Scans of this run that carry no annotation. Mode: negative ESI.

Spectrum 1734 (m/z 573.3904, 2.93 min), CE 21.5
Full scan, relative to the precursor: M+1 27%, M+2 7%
	57.0423 | 6
	70.8929 | 3
	163.0323 | 8
	288.2925 | 47
	513.3690 | 100

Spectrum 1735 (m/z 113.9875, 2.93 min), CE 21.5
	51.0465 | 3
	68.9943 | 100
	69.9976 | 87
	97.9299 | 55
	113.9879 | 19

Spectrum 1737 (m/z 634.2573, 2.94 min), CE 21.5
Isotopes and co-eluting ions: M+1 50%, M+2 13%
	150.0009 | 9
	163.0327 | 8
	165.9781 | 100

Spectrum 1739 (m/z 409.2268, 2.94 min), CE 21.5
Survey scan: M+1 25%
	53.0333 | 1
	70.9003 | 3
	70.9043 | 4
	105.0995 | 1
	119.0416 | 1
	144.8563 | 1
	152.9851 | 12
	152.9951 | 2
	163.0330 | 2
	255.2327 | 18
	311.0512 | 4
	409.2269 | 100

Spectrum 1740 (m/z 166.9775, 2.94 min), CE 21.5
	57.9743 | 1
	70.9975 | 1
	71.0017 | 2
	123.0805 | 1
	134.0059 | 1
	135.0105 | 1
	166.9813 | 100

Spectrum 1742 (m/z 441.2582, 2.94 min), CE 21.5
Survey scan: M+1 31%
	110.1402 | 2
	162.0247 | 54
	163.0325 | 89
	164.0363 | 16
	165.9781 | 67
	166.9815 | 27
	167.9733 | 6
	184.0490 | 2
	274.1118 | 2
	296.0321 | 7
	297.0346 | 14
	298.0311 | 2
	381.2073 | 5
	441.2585 | 100

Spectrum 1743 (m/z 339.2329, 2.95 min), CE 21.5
	163.0321 | 11
	163.1116 | 7
	176.0038 | 8
	321.2067 | 9
	339.2302 | 100

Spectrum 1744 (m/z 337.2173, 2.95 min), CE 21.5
	70.1307 | 1
	337.2173 | 100

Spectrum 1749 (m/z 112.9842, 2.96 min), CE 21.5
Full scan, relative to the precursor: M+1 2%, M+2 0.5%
	68.9943 | 100
	69.2213 | 2
	112.9842 | 10

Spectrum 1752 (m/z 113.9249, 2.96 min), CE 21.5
	68.9943 | 19
	69.9976 | 19
	80.9044 | 1
	91.9762 | 1
	97.9298 | 12
	113.9249 | 100

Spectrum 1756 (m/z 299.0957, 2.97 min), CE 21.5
	89.9778 | 1
	94.0913 | 1
	99.0318 | 1
	99.9243 | 2
	115.9195 | 2
	116.9272 | 16
	255.1061 | 3
	299.0956 | 100

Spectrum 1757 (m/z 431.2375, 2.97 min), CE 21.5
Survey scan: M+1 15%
	112.9842 | 4
	163.0325 | 100
	246.9635 | 8
	252.8219 | 2
	359.2529 | 16
	387.2470 | 17
	403.2419 | 2
	431.2312 | 36

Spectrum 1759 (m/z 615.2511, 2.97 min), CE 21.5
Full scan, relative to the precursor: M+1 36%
	56.9682 | 2
	68.9942 | 9
	112.9843 | 65
	115.9188 | 4
	158.9743 | 4
	163.0325 | 100
	164.0351 | 3
	165.0287 | 7
	165.9778 | 5
	261.0092 | 3
	261.1006 | 3
	345.0349 | 3
	537.3857 | 3
	615.2565 | 3

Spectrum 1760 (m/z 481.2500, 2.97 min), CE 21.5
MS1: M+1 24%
	69.0865 | 12
	69.0907 | 27
	146.0481 | 2
	163.0324 | 22
	165.0278 | 2
	165.9786 | 4
	224.0689 | 9
	225.0730 | 4
	242.0802 | 2
	255.2327 | 52
	256.2361 | 100
	481.2499 | 71

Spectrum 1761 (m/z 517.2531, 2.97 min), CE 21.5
	112.9842 | 3
	163.0325 | 100
	165.9779 | 15
	178.0436 | 5
	179.0277 | 38
	295.9973 | 2
	351.1967 | 4
	353.2110 | 2
	405.2432 | 3
	465.7525 | 2
	473.3055 | 6
	502.2313 | 5

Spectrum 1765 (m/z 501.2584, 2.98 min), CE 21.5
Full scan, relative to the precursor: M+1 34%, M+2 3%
	163.0326 | 100

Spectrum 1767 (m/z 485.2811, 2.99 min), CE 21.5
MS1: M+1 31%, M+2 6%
	147.0552 | 100
	288.2926 | 9
	337.2174 | 85
	485.2805 | 12

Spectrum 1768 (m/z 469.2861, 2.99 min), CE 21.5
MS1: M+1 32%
	131.0602 | 100
	163.0325 | 5
	337.2175 | 32
	469.2895 | 9

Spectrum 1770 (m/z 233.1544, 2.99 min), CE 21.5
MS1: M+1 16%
	81.9911 | 1
	83.0486 | 1
	97.0645 | 1
	99.0073 | 1
	129.0181 | 1
	148.0846 | 1
	159.0651 | 1
	163.0324 | 1
	185.1583 | 1
	188.9414 | 1
	205.0434 | 1
	233.1543 | 100

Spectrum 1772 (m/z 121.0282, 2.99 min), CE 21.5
	56.9322 | 1
	86.9214 | 1
	89.9351 | 1
	94.0282 | 4
	121.0282 | 100

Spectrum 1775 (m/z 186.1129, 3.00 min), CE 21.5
	52.0611 | 2
	69.0250 | 71
	69.9730 | 2
	97.0644 | 3
	125.0957 | 63
	142.8971 | 6
	158.8922 | 9
	169.0852 | 3
	186.1128 | 100

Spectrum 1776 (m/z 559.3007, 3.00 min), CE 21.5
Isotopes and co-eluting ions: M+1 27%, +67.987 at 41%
	112.9843 | 4
	163.0324 | 48
	165.9780 | 5
	178.0200 | 6
	179.0273 | 3
	221.0750 | 100
	293.0874 | 5
	364.0460 | 4
	395.1227 | 3
	513.2809 | 3

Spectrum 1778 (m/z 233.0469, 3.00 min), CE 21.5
	57.0332 | 2
	81.9314 | 2
	83.0486 | 3
	99.0075 | 1
	121.0085 | 1
	159.0655 | 2
	163.0324 | 2
	188.9415 | 4
	205.0450 | 3
	233.0469 | 100

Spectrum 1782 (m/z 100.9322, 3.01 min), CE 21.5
	99.9244 | 28
	100.8991 | 1
	100.9246 | 28
	100.9322 | 100

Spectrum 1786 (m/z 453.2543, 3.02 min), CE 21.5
	68.9932 | 11
	163.0325 | 3
	196.0375 | 8
	197.0408 | 2
	255.2329 | 39
	256.2364 | 100

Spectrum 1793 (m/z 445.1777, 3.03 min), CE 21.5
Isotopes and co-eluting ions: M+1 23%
	61.9102 | 2
	68.9942 | 9
	112.9842 | 100
	163.0326 | 15
	181.1237 | 3
	340.8228 | 2
	398.2959 | 2

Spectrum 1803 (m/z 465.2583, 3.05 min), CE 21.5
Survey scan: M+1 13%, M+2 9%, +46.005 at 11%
	162.0250 | 2
	163.0325 | 100
	165.9780 | 3

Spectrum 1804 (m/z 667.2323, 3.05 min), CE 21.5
	53.0239 | 3
	56.8957 | 2
	74.9674 | 3
	112.9842 | 9
	114.8438 | 3
	158.9741 | 9
	163.0327 | 13
	165.9781 | 100
	166.9814 | 19
	191.2285 | 3
	328.0046 | 58
	328.8175 | 3
	329.0069 | 49

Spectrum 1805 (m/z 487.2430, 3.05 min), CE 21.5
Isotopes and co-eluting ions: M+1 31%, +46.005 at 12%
	69.0164 | 20
	147.0554 | 6
	148.0584 | 3
	163.0322 | 3
	165.9778 | 1
	221.0387 | 1
	290.2993 | 2
	311.1218 | 2
	323.1238 | 2
	337.2165 | 1
	338.2205 | 4
	339.2229 | 5
	344.6951 | 1
	487.2421 | 100

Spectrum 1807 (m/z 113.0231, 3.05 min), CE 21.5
	68.9942 | 100

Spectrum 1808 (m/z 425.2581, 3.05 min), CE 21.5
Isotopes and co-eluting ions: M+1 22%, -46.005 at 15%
	84.9145 | 1
	163.0329 | 5
	179.0275 | 2
	193.1717 | 1
	329.0551 | 1
	425.2596 | 100

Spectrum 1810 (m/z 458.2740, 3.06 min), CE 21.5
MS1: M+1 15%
	68.9942 | 10
	87.0792 | 4
	112.9843 | 100
	175.0161 | 4
	187.8503 | 4
	305.0434 | 4
	348.3148 | 4
	360.1090 | 13
	438.2999 | 5

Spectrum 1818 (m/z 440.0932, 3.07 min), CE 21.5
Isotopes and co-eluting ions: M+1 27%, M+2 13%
	57.9742 | 2
	104.0826 | 2
	105.1386 | 2
	107.1446 | 2
	150.0008 | 3
	163.0326 | 66
	165.9780 | 100
	273.1071 | 4
	296.0324 | 29
	305.0779 | 3
	440.0896 | 3

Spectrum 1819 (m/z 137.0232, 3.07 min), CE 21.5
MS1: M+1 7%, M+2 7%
	53.9645 | 6
	93.0332 | 100
	104.9920 | 6
	137.0233 | 100

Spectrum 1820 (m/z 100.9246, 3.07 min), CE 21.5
	99.9243 | 36
	100.9018 | 1
	100.9246 | 37
	100.9321 | 100
	100.9662 | 1

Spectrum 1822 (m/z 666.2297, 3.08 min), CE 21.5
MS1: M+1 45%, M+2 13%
	103.0278 | 5
	112.9843 | 8
	150.0008 | 6
	158.9748 | 7
	163.0324 | 6
	165.9782 | 100
	328.0045 | 82
	343.8823 | 4

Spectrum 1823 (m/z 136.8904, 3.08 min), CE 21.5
	93.0331 | 42
	136.8905 | 100

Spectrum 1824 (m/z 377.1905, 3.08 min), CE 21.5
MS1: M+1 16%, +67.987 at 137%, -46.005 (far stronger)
	82.9085 | 29
	112.9842 | 35
	220.8224 | 29
	331.1830 | 100

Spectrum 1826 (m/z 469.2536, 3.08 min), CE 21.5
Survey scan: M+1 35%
	112.9845 | 6
	131.0602 | 23
	162.0247 | 2
	163.0325 | 58
	170.8767 | 1
	225.8879 | 1
	226.2324 | 1
	256.7465 | 1
	337.2174 | 10
	451.2422 | 2
	469.2495 | 100

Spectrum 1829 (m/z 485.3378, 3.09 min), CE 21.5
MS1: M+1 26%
	53.9276 | 4
	147.0553 | 15
	196.0376 | 5
	214.0483 | 3
	288.2927 | 100
	337.2178 | 13
	485.3382 | 62

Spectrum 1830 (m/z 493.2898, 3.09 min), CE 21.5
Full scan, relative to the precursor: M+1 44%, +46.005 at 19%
	163.0325 | 100
	165.9780 | 3
	493.2910 | 12

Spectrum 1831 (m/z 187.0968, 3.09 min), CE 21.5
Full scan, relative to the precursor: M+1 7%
	59.0123 | 2
	98.9382 | 2
	99.9245 | 4
	100.9321 | 2
	113.9250 | 4
	115.9192 | 2
	116.9272 | 3
	125.0959 | 50
	128.1309 | 1
	142.8969 | 3
	143.8978 | 7
	158.8921 | 6
	159.8927 | 7
	187.0969 | 100

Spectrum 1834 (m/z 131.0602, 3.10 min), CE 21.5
	70.0472 | 7
	70.0516 | 13
	85.0644 | 6
	87.0439 | 11
	99.9242 | 14
	113.9249 | 34
	131.0603 | 100

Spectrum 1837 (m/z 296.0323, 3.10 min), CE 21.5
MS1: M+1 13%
	52.9999 | 2
	59.0122 | 2
	99.9657 | 2
	171.1015 | 2
	195.1382 | 4
	196.1414 | 2
	277.2164 | 6
	278.2215 | 2
	296.0322 | 100

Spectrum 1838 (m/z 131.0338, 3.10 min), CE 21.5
	51.0501 | 5
	68.9985 | 5
	85.0644 | 20
	87.0437 | 22
	98.9380 | 6
	99.9243 | 46
	113.9249 | 100
	131.0342 | 16

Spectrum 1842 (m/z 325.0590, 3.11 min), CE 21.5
	116.9275 | 6
	162.0251 | 31
	163.0322 | 11
	196.9674 | 4
	258.2387 | 3
	271.8659 | 4
	307.2247 | 13
	325.0589 | 100

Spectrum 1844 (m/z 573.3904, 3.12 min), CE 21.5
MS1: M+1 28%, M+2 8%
	57.0423 | 6
	224.0690 | 2
	288.2927 | 37
	513.3691 | 100

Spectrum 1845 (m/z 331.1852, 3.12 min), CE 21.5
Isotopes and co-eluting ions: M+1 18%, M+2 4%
	147.0552 | 7
	162.0243 | 6
	163.0325 | 50
	269.2026 | 2
	303.1901 | 30
	331.1851 | 100

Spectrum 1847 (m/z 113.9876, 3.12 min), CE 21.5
	59.8912 | 4
	68.9943 | 100
	69.9976 | 87
	97.9299 | 55
	113.9876 | 11

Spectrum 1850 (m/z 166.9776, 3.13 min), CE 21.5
	99.1025 | 1
	123.0801 | 1
	135.0090 | 1
	166.9814 | 100

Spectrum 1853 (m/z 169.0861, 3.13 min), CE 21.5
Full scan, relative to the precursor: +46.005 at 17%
	70.9976 | 6
	71.0016 | 11
	71.0487 | 8
	77.0945 | 3
	125.0595 | 8
	125.0959 | 100
	169.0860 | 42

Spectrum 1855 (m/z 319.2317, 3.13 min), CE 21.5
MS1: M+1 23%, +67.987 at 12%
	193.9977 | 2
	201.2417 | 2
	319.2310 | 100

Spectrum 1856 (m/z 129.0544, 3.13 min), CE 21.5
	84.1038 | 30
	85.0280 | 83
	97.9298 | 28
	99.9242 | 100
	129.0542 | 74

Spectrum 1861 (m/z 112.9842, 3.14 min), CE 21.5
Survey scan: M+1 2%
	68.9943 | 100
	69.2172 | 4
	112.9843 | 9

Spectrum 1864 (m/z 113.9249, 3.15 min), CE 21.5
	68.9942 | 23
	69.9976 | 21
	71.9331 | 1
	94.8674 | 1
	94.9176 | 1
	97.9299 | 9
	113.9249 | 100

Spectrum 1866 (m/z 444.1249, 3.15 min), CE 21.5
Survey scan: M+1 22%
	99.9244 | 62
	100.9323 | 18
	115.9194 | 35
	144.9222 | 45
	163.0325 | 3
	165.9768 | 2
	166.0311 | 2
	207.1197 | 3
	366.2012 | 3
	399.1268 | 100
	399.1753 | 3
	400.1320 | 5
	431.7105 | 2

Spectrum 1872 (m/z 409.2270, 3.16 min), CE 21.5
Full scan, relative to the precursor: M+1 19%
	83.0594 | 2
	88.0482 | 2
	152.9851 | 9
	152.9959 | 2
	255.2330 | 16
	332.2341 | 2
	409.2267 | 100

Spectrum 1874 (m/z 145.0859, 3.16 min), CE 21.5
	83.0486 | 2
	99.9240 | 8
	100.9322 | 82
	101.9324 | 10
	115.9194 | 100
	116.9194 | 11
	116.9272 | 5

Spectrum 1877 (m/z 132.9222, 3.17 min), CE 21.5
	100.9321 | 9
	115.9194 | 100
	116.9195 | 5
	132.9222 | 18

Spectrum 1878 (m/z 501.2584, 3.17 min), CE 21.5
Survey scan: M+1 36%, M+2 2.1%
	163.0325 | 100

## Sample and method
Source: Solanum lycopersicum
Acquired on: Thermo Q Exactive Plus Orbitrap
Sample: treatment: control (no waterlogging); strain: Moneymaker; extract: isopropanol/chloroform/methanol lipid extraction; method: C30 reversed phase, negative mode; material: roots; chromatography: Reversed phase; Thermo Accucore C30 (150 x 2.1mm,2.6um)
Title: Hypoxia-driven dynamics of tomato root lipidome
